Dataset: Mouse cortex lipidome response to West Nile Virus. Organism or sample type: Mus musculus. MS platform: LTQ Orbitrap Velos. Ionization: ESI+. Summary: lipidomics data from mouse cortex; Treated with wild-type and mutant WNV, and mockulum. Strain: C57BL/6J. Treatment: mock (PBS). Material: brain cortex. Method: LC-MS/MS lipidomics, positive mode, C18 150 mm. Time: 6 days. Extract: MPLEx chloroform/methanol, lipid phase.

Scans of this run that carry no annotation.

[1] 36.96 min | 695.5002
145.089 17
159.113 19
181.082 27
185.043 27
199.091 35
211.139 30
213.141 19
367.245 30
385.259 100
677.510 26

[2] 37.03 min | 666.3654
223.051 5
271.205 8
279.114 10
335.176 10
433.153 7
453.121 9
509.184 42
565.246 13
621.309 100

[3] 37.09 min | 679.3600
255.174 29
383.186 23
403.258 19
469.459 20
483.436 26
618.717 25
621.422 19
652.023 21
661.480 100
662.624 33

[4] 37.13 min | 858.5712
110.021 4
120.966 19
184.073 7
207.997 100
509.202 14
531.184 4
651.535 17
673.514 35
760.424 10
771.489 6

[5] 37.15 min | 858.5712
207.936 12
509.121 29
531.111 6
651.692 23
673.525 100
691.649 6
760.588 28
771.484 49
772.579 4

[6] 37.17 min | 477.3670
351.016 6
415.310 8
417.342 7
419.426 13
431.394 8
432.450 12
441.446 9
448.407 15
459.327 100
460.431 38

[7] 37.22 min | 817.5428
383.294 8
439.183 9
457.184 54
481.343 100
665.120 8
676.467 13
719.700 11
761.394 8
774.492 14
799.639 29

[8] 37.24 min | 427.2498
110.995 5
128.948 14
178.925 20
246.997 37
261.055 33
269.140 100
287.149 21
329.024 40
409.300 5

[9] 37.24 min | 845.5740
163.111 38
184.073 4
219.174 100
346.175 9
364.185 22
470.228 11

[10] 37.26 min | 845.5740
219.134 8
470.274 9
526.236 13
576.330 5
632.268 39
660.578 4
687.530 5
688.394 100
744.455 6

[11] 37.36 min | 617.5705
279.084 17
311.222 26
334.270 100
335.305 62
351.230 17
353.134 17
425.452 17
519.602 17
573.614 16
599.448 83

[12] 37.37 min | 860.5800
120.966 16
184.073 18
207.997 100
509.203 76
510.207 99
532.186 22
549.202 23
550.199 18
675.526 29
719.486 16

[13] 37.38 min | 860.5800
509.213 29
510.186 19
511.246 11
653.609 25
674.446 10
675.539 100
762.630 18
773.611 46
817.492 43
842.543 16

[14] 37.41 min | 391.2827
113.084 37
148.951 79
166.959 19
261.098 22
279.131 100
373.311 18

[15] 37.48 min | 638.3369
147.117 16
337.024 54
338.026 25
393.085 61
394.089 41
470.120 26
525.182 23
526.184 91
581.247 17
582.245 100

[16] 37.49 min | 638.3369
581.335 14
582.394 100
620.614 6

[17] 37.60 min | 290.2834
106.092 7
107.119 18
128.979 8
161.102 7
185.170 10
204.909 15
227.179 30
232.272 19
245.070 7
273.175 100

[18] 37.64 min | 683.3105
283.330 19
563.555 25
585.416 24
627.453 21
638.354 100
655.747 16
663.914 13
664.610 17
665.527 40
666.383 38

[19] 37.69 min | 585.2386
211.156 24
339.965 15
568.096 100

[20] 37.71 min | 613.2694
283.190 82
312.128 59
313.388 86
361.151 40
499.427 51
514.507 23
544.120 53
554.239 60
595.732 40
597.165 100

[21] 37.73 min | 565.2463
363.173 5
453.086 7
509.153 100
535.224 11

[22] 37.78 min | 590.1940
305.177 19
307.145 16
334.243 29
460.358 12
529.597 15
548.280 16
555.459 11
571.405 85
572.360 71
573.385 100

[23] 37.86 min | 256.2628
102.074 59
116.139 36
149.088 24
168.181 24
186.041 26
198.072 25
200.218 16
220.203 32
238.197 100
239.143 34

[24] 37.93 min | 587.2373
211.082 17
212.120 7
213.220 4
340.986 5
342.003 10
569.241 26
570.186 100

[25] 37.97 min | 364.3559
100.034 100
247.228 10
265.194 7
347.255 20

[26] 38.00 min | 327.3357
98.984 100
152.061 7
153.069 42
171.080 11
215.025 6
215.070 6
228.094 8
229.100 15
233.035 64
251.046 29

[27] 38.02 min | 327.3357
111.072 5
169.133 5
174.992 10
250.964 100
253.175 6
267.128 10
268.297 6
281.253 18
283.178 7
309.201 17

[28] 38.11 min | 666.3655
223.051 5
271.205 6
279.114 10
335.176 10
433.153 6
453.121 8
509.184 40
565.246 13
621.309 100

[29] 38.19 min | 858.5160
110.021 4
120.966 18
207.998 100
651.533 16
673.514 35
760.426 5
771.485 6

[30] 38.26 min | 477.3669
365.708 7
403.323 6
405.408 4
419.346 5
431.241 9
432.338 37
445.421 5
458.506 8
459.408 100
460.356 24

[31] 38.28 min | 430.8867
98.984 100
170.096 4
206.073 17
208.953 14
210.950 7
292.299 4
348.245 29
414.291 26

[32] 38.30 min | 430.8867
170.148 5
206.053 13
208.882 9
210.948 5
311.293 5
318.868 57
320.902 100
343.021 6
348.202 28
414.290 57

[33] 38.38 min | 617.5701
335.178 4
559.507 100
560.214 5
561.387 5
581.402 4
599.617 10
600.648 6
617.561 37

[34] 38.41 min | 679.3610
279.230 22
340.787 25
373.382 76
447.281 23
535.378 23
594.171 48
623.376 28
633.676 38
661.354 100
662.387 95

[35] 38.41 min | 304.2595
223.902 6
304.262 100

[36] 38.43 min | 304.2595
141.960 5
153.008 5
201.137 3
221.152 3
251.205 7
254.803 7
259.170 3
286.311 29
287.219 52
304.263 100

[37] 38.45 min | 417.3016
170.003 12
205.994 24
334.201 48
399.259 7
400.238 100
401.209 4

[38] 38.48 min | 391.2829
71.060 8
113.061 30
148.949 100
166.975 17
261.157 17
279.117 95
373.385 6

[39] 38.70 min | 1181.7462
622.500 71
791.101 100
977.371 98
1038.330 47
1049.692 48
1094.607 65
1095.319 45
1096.509 98
1139.726 58
1175.448 55

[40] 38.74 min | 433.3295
98.984 100
208.953 24
210.950 33
320.918 6
322.915 4

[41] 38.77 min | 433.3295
208.996 8
210.907 10
275.251 5
293.235 5
318.909 9
320.876 100
322.908 80
415.425 7
416.340 4

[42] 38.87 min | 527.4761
386.327 27
453.362 12
463.295 10
467.348 13
469.488 20
481.378 15
482.391 60
491.367 20
509.377 96
510.461 100

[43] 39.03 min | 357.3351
115.015 18
245.035 47
266.996 6
269.039 20
279.265 7
285.205 14
312.184 6
315.126 7
339.272 100
340.124 8

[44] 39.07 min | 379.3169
145.104 11
164.098 9
173.105 13
263.275 11
319.327 18
333.332 19
335.128 11
343.366 14
361.350 100
362.342 54

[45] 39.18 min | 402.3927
118.042 100
128.133 11
135.039 52
215.872 10
283.263 73
339.858 10
384.333 30

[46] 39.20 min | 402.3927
118.077 16
283.274 89
297.305 24
321.318 18
325.367 14
339.186 17
357.310 39
366.879 35
384.292 100
385.254 48

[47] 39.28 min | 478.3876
149.023 100
156.017 8
175.809 8
181.822 9
239.872 8
292.345 9
297.216 10
478.394 70

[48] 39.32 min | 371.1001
116.968 12
195.036 46
268.949 4
285.008 10
339.325 100
340.328 35

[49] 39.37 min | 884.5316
624.589 7
697.635 7
698.544 15
699.531 100
786.706 5
797.554 18
884.527 7

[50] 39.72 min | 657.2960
204.028 26
274.069 34
291.975 70
366.096 16
454.264 23
574.922 22
621.346 26
622.301 100
639.633 56
640.385 69

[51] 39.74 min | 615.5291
313.115 78
358.154 100
479.682 77
493.407 75
541.314 93
559.455 96
561.354 77
594.593 91
597.475 89
598.353 86

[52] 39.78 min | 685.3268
341.014 10
342.077 13
355.124 6
356.062 8
429.009 45
430.080 100
446.228 8
598.465 4
667.549 5
668.331 4

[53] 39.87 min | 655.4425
405.343 14
429.310 13
469.316 15
521.610 13
535.758 13
559.436 15
599.223 15
611.221 15
636.963 13
638.121 100

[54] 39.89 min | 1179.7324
843.733 40
850.142 33
1038.560 30
1093.354 34
1094.639 70
1124.399 38
1148.077 30
1149.497 100
1153.199 55
1164.137 61

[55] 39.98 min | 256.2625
152.176 8
152.971 7
156.020 8
158.799 10
172.049 8
181.970 8
202.201 11
214.109 16
238.185 100
239.185 53

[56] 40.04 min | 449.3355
185.125 9
359.201 9
361.283 10
395.381 24
405.472 12
431.316 100
432.243 18
433.168 17
441.118 15
447.374 8

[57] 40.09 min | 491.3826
392.299 11
403.157 11
419.483 9
427.907 11
443.342 8
446.244 96
447.114 13
463.567 10
473.435 100
474.460 36

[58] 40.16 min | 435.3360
127.084 11
141.147 16
276.084 14
277.141 14
290.189 11
291.168 19
320.836 29
322.862 100
324.937 22
417.360 27

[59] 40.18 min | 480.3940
128.954 4
174.148 18
186.824 1
196.129 3
201.953 1
268.319 1
337.830 1
380.362 2
480.401 100

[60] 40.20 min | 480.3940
434.271 16
435.314 100
462.406 4
480.395 15
